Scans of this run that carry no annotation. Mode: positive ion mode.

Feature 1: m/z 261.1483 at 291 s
- high: 98.9764; 99.9796; 140.0011
- mid: 140.0150; 141.0066; 141.0409; 158.9968; 159.0333; 159.0645; 159.9953; 160.0332; 200.0645; 201.0238; 201.0339; 201.0579; 207.1128; 244.1470
- low: 82.9972; 96.9580; 140.9809; 202.9556; 219.1126; 220.0549; 220.1072; 244.1304; 261.1516

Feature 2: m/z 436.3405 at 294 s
- high: 149.0228; 391.2919; 436.3453
- mid: 71.0851; 127.1512; 167.0318; 261.1501; 418.3672; 419.3006; 419.3192
- low: 57.0755; 279.1520; 353.1702; 353.2219; 419.2005

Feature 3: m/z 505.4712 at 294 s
- high: 505.4676
- mid: 123.1174; 417.3689; 432.3846; 445.3662
- low: 115.0934; 139.0841; 321.1834; 366.3246; 366.3435; 427.3651; 432.3538; 432.4070; 487.3853

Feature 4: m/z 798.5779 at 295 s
- high: 391.2871; 780.5517
- mid: 149.0249; 167.0356; 184.0747; 279.1572; 739.4966
- low: 113.1333; 261.1413; 261.1626; 408.3152; 615.5030

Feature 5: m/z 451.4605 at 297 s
- high: 59.0625; 60.0694; 350.1653; 352.3556; 410.3603
- mid: 60.0873; 71.0818; 88.1148; 89.1204; 100.1095; 102.1288; 123.0388; 127.0849; 149.0238; 150.0288; 171.0740; 364.2090; 368.2132; 368.2728; 391.2645; 410.3760; 433.4219; 434.3244
- low: 141.1620

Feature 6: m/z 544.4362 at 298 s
- high: 88.1135; 544.4376
- mid: 154.1207; 167.9940; 184.0721; 227.0776; 397.3163; 413.2661; 465.2015; 497.4262; 509.3211; 509.3503; 527.3534
- low: 85.1068; 99.0437; 100.1092; 135.0895; 224.0136; 224.9970; 227.0006; 227.0128; 509.4449; 526.3782

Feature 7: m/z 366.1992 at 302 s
- high: 279.0945
- mid: 88.1143; 181.0616; 201.0518; 284.2931; 349.3091
- low: 88.1236

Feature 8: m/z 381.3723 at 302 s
- high: 102.1271; 172.9505; 260.9488; 280.0851; 363.2362
- mid: 83.0874; 88.1143; 103.1366; 245.2178; 252.1341

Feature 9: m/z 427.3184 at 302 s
- high: 233.1488; 371.2496; 410.2108
- mid: 88.1124; 100.1180; 151.1281; 221.1513; 323.0220

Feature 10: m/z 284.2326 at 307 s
- high: 88.1133; 239.1525
- mid: 73.0331; 114.9649; 127.0848; 133.0845; 142.0844; 143.1533; 157.1332; 159.1552; 183.1122; 183.1262; 197.1262; 199.1521; 201.1189; 201.1669; 224.1116; 224.1490; 267.1463; 267.1597; 267.1753; 267.2348
- low: 70.0709; 84.0433; 96.9537; 149.0582; 164.0380; 199.1836; 214.1673; 249.1776; 267.1932

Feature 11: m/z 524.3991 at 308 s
- high: 507.4818
- mid: 88.1094; 104.1112; 132.1361; 184.0693; 184.0806; 464.2950; 464.3291; 489.4593; 489.4801; 506.3516
- low: 87.0792; 95.0853; 100.1179; 507.4434

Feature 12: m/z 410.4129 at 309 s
- high: 59.0628; 132.1440; 149.0244; 150.0283; 151.0291; 352.3661; 393.2617; 393.2923
- mid: 57.0733; 84.0815; 149.0366; 167.0306; 167.0470; 169.0340; 262.9810; 280.1711; 309.1927; 393.3262; 393.3730
- low: 71.0859; 88.1195

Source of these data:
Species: Mus musculus
Sample: health: control; enos background: +/+; genotype: db/m; material: plasma
Title: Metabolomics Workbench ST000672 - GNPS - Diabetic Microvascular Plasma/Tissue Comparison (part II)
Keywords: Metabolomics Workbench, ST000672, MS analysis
